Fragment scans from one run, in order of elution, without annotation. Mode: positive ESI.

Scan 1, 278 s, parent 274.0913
94.065 (10)
102.084 (5)
102.103 (5)
120.034 (5)
121.023 (10)
123.047 (10)
136.033 (5)
137.074 (100)
138.073 (20)
151.037 (5)
167.034 (5)
196.063 (5)

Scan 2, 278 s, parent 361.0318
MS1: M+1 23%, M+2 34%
84.079 (100)

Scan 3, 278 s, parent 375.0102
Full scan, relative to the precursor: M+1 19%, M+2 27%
156.041 (100)
244.075 (100)
331.033 (100)

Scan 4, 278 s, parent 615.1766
177.105 (10)
237.990 (10)
264.285 (10)
615.175 (100)

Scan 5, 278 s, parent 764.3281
764.304 (81)
764.346 (100)
764.374 (49)
764.409 (16)

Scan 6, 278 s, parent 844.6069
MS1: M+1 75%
225.967 (12)
264.272 (12)
502.500 (12)
844.597 (100)

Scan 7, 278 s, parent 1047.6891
225.967 (50)
844.609 (100)

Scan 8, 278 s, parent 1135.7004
225.982 (8)
844.605 (8)
844.646 (17)
1047.652 (8)
1135.706 (100)

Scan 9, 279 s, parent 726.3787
272.161 (20)
414.231 (20)
437.224 (20)
455.224 (20)
726.388 (100)

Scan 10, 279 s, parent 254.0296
94.066 (2)
137.071 (100)
195.112 (5)

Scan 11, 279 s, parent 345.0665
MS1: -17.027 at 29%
123.945 (100)
151.997 (100)
184.050 (100)
195.061 (100)
304.124 (100)
328.069 (100)

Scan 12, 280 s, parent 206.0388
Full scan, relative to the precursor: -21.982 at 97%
82.997 (100)
98.051 (25)
109.031 (50)
110.998 (25)
119.071 (25)
124.025 (50)
144.083 (50)
147.062 (25)
160.103 (25)

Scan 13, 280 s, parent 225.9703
102.968 (100)

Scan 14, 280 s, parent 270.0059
46.030 (9)
71.081 (9)
81.994 (37)
81.997 (19)
86.954 (19)
93.992 (28)
114.018 (9)
115.980 (19)
136.069 (9)
139.985 (9)
142.003 (100)
144.012 (71)
170.048 (9)
187.992 (19)
188.004 (60)
199.111 (9)
206.002 (9)

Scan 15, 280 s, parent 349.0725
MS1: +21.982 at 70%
67.981 (6)
86.959 (6)
96.007 (6)
112.007 (6)
121.990 (17)
124.009 (100)
126.060 (6)
136.061 (6)
139.995 (11)
140.012 (6)
141.998 (6)
142.016 (6)
144.012 (11)
150.070 (6)
150.082 (6)
155.995 (11)
156.015 (6)
156.041 (11)
168.002 (22)
187.990 (6)
188.011 (22)
200.024 (91)
331.069 (6)

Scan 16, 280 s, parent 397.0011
139.999 (33)
176.061 (33)
188.006 (100)
209.993 (100)
222.001 (33)
225.963 (100)
225.991 (33)
226.024 (33)
296.035 (67)
324.037 (33)
324.060 (100)
337.053 (100)
337.069 (67)
359.035 (33)

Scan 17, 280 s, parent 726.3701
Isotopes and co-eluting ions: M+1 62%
237.986 (100)
384.183 (50)
437.212 (50)
455.209 (50)
527.006 (50)
554.082 (50)
565.017 (50)

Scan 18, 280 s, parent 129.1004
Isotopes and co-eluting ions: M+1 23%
42.034 (100)
56.052 (100)
81.047 (100)
82.050 (100)
84.081 (100)
112.117 (100)

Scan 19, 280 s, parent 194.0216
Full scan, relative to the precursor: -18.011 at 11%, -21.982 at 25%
135.037 (100)

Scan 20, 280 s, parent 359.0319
143.117 (50)
176.063 (50)
240.098 (50)
359.032 (100)

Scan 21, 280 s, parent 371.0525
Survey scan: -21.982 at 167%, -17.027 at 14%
73.046 (33)
111.041 (33)
129.058 (67)
129.095 (33)
133.038 (33)
138.053 (33)
144.063 (33)
189.974 (67)
204.081 (33)
227.985 (33)
228.002 (67)
242.009 (33)
266.997 (33)
283.028 (33)
293.045 (33)
339.024 (67)
339.045 (100)
353.024 (33)
353.053 (33)
371.052 (100)

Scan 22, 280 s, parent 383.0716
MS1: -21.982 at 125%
130.051 (33)
189.972 (67)
194.018 (33)
211.981 (33)
221.993 (67)
222.009 (67)
222.028 (33)
236.013 (33)
291.025 (33)
307.013 (33)
307.027 (67)
319.015 (67)
319.033 (33)
321.024 (67)
339.045 (33)
339.058 (33)
351.047 (100)
351.062 (33)
365.062 (33)
365.080 (33)
383.071 (67)

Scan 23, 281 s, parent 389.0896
129.052 (8)
201.113 (8)
206.041 (100)
371.000 (8)

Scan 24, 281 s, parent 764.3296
482.968 (6)
764.331 (100)

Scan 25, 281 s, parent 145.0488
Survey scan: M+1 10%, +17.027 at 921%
41.037 (33)
57.034 (33)
60.056 (33)
61.029 (100)
69.032 (33)
71.043 (33)
71.054 (33)
72.082 (67)
84.080 (33)
85.024 (67)
85.033 (67)
86.059 (67)
95.009 (33)
99.048 (67)

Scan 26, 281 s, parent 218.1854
57.030 (5)
58.068 (2)
60.081 (9)
84.078 (11)
85.028 (100)
98.979 (2)
112.109 (5)
112.119 (2)
124.003 (2)
144.099 (2)
145.079 (2)

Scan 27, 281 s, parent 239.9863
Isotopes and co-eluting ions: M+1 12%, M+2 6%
40.962 (100)
70.063 (20)
98.955 (20)
98.971 (20)
104.105 (20)
119.080 (20)
152.059 (20)
165.064 (60)
166.060 (20)
168.077 (20)
179.076 (20)
195.057 (20)
195.069 (20)

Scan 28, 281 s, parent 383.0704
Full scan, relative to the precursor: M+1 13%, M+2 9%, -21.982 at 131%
84.041 (11)
116.072 (11)
130.042 (22)
130.051 (22)
162.070 (22)
189.974 (22)
189.986 (22)
222.003 (44)
222.016 (44)
236.009 (22)
236.035 (22)
240.009 (22)
307.030 (11)
319.013 (22)
319.038 (22)
333.036 (33)
351.039 (100)
351.058 (33)
365.081 (11)
383.072 (69)

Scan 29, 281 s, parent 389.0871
129.053 (4)
174.007 (4)
188.048 (4)
206.041 (100)
287.967 (4)
330.006 (4)
371.025 (4)

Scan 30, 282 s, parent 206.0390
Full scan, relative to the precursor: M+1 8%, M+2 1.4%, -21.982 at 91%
45.041 (40)
71.071 (20)
74.006 (20)
82.999 (100)
84.040 (40)
84.047 (20)
88.036 (20)
118.070 (20)
119.060 (20)
124.024 (80)
147.057 (20)
171.065 (20)

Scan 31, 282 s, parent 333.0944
137.068 (100)
184.052 (100)
207.057 (100)
211.074 (100)
301.054 (100)

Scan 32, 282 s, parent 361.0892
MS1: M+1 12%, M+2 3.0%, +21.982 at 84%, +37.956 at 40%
96.010 (6)
116.050 (3)
121.994 (6)
124.008 (57)
138.021 (3)
140.002 (6)
140.010 (3)
142.008 (3)
154.017 (3)
155.990 (3)
156.036 (12)
168.004 (12)
168.013 (6)
182.004 (6)
200.024 (100)
214.038 (6)
251.022 (3)
257.035 (3)
265.029 (3)
265.045 (3)
265.061 (3)
279.057 (3)
279.078 (3)
297.049 (3)
311.057 (6)
325.078 (9)
343.065 (6)
343.081 (9)

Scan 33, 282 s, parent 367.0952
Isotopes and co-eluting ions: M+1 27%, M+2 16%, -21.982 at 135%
139.056 (20)
161.990 (40)
162.011 (40)
173.998 (20)
188.025 (20)
206.037 (100)
224.052 (20)
238.038 (20)
238.049 (20)
296.154 (40)
303.032 (20)
303.054 (20)
317.061 (20)
335.052 (40)
335.078 (60)

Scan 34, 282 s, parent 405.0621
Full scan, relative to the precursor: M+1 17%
206.043 (13)
206.057 (5)
222.010 (100)
226.084 (3)
244.062 (3)
244.088 (8)

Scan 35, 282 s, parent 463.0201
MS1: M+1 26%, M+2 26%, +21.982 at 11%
206.035 (16)
206.045 (8)
209.991 (8)
222.018 (100)
229.939 (8)
237.969 (8)
237.989 (8)
342.012 (16)
344.107 (8)
344.138 (8)
430.093 (8)

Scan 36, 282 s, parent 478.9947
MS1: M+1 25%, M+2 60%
112.893 (10)
137.073 (10)
206.041 (10)
221.993 (10)
222.016 (96)
237.989 (100)
280.037 (10)
405.090 (10)

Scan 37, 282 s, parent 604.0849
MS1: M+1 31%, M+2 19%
222.012 (41)
222.026 (22)
237.993 (100)
296.263 (6)
383.061 (11)
383.096 (6)
405.025 (6)
405.054 (11)
405.065 (11)
405.082 (17)
421.037 (22)
443.089 (6)
544.118 (6)
545.207 (6)

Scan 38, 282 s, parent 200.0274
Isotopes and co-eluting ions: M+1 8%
67.980 (36)
72.084 (24)
84.041 (12)
84.077 (12)
93.994 (12)
96.014 (36)
98.976 (100)
121.991 (24)
124.002 (24)

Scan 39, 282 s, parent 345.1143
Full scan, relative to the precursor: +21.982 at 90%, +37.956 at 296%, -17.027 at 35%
86.092 (33)
98.053 (33)
140.055 (67)
158.068 (67)
166.046 (33)
184.050 (67)
189.046 (67)
189.055 (33)
195.065 (67)
205.076 (33)
217.042 (33)
227.046 (33)
227.061 (33)
235.051 (67)
241.051 (33)
241.070 (67)
249.071 (100)
250.056 (33)
253.063 (33)
267.071 (33)
267.080 (33)
295.064 (33)
295.091 (33)
309.082 (33)
310.192 (33)
313.082 (33)
327.108 (33)

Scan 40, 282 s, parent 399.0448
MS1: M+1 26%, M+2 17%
97.029 (13)
102.050 (39)
136.056 (26)
137.066 (13)
163.041 (13)
237.975 (13)
237.999 (26)
250.087 (100)
250.099 (52)

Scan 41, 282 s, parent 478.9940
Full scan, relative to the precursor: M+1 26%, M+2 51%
222.018 (100)
237.993 (85)
405.056 (12)

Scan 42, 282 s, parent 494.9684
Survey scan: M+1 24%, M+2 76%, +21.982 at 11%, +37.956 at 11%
112.895 (10)
222.014 (21)
237.960 (10)
237.973 (60)
237.988 (100)

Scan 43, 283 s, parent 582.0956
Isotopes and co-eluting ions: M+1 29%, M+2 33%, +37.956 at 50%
222.014 (100)
237.982 (15)
263.140 (15)
344.963 (15)
383.052 (29)
383.069 (44)
383.099 (29)
388.994 (29)
399.038 (59)
399.055 (44)
421.026 (29)
540.260 (15)
550.060 (15)
564.106 (15)

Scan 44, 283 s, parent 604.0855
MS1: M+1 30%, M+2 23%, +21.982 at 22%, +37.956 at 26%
206.037 (5)
222.018 (77)
237.991 (100)
383.063 (5)
383.082 (5)
405.070 (41)
405.085 (10)
421.026 (21)

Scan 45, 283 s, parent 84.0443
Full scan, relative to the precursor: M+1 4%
41.044 (60)
42.036 (40)
44.014 (20)
56.053 (100)

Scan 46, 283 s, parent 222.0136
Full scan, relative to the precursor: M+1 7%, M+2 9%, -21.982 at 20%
44.047 (4)
54.987 (8)
68.045 (4)
81.034 (8)
84.041 (8)
96.037 (12)
97.023 (4)
98.053 (4)
98.976 (100)
109.025 (8)
126.054 (12)
126.060 (4)
131.061 (4)
138.055 (38)
144.065 (12)
168.066 (4)

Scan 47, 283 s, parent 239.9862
40.960 (100)
91.050 (19)
98.973 (38)
127.067 (19)
137.074 (19)
157.973 (19)
165.068 (38)
179.083 (19)
195.069 (19)

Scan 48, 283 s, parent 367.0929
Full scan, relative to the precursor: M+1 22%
161.984 (40)
174.003 (20)
200.020 (20)
206.031 (100)
220.050 (40)
224.028 (20)
238.049 (20)
303.032 (40)
303.057 (40)
317.071 (40)
335.057 (80)
335.077 (60)
349.072 (20)
367.094 (40)

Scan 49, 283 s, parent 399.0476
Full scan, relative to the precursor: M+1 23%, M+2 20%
56.048 (9)
74.064 (9)
97.027 (28)
102.052 (18)
136.056 (28)
145.028 (9)
163.039 (9)
237.965 (18)
237.986 (18)
250.094 (46)
250.105 (100)
250.121 (18)
298.099 (9)
325.975 (9)
325.990 (9)
381.028 (9)
399.052 (9)

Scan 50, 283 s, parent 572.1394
206.041 (100)
222.022 (15)
237.993 (7)
239.994 (7)
371.006 (7)
389.099 (80)
389.110 (44)
391.022 (7)
540.025 (7)

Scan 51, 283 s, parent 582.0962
222.018 (94)
237.978 (12)
238.004 (23)
245.134 (12)
263.152 (12)
344.965 (12)
383.049 (23)
389.008 (23)
399.046 (57)
540.231 (12)
540.257 (12)
550.044 (12)
550.074 (12)
564.073 (12)
564.100 (12)
565.232 (12)
582.097 (100)

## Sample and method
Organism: Homo sapiens
Acquired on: ABI Sciex 6600 TripleTOF
Sample: genotype: circLARP2 knockout; strain: PLC/PRF/5 (PLC) hepatocellular carcinoma cell line; material: Cultured cells; chromatography: HILIC; ACQUITY UPLC BEH Amide (100 x 2.1mm,1.7um)
Project: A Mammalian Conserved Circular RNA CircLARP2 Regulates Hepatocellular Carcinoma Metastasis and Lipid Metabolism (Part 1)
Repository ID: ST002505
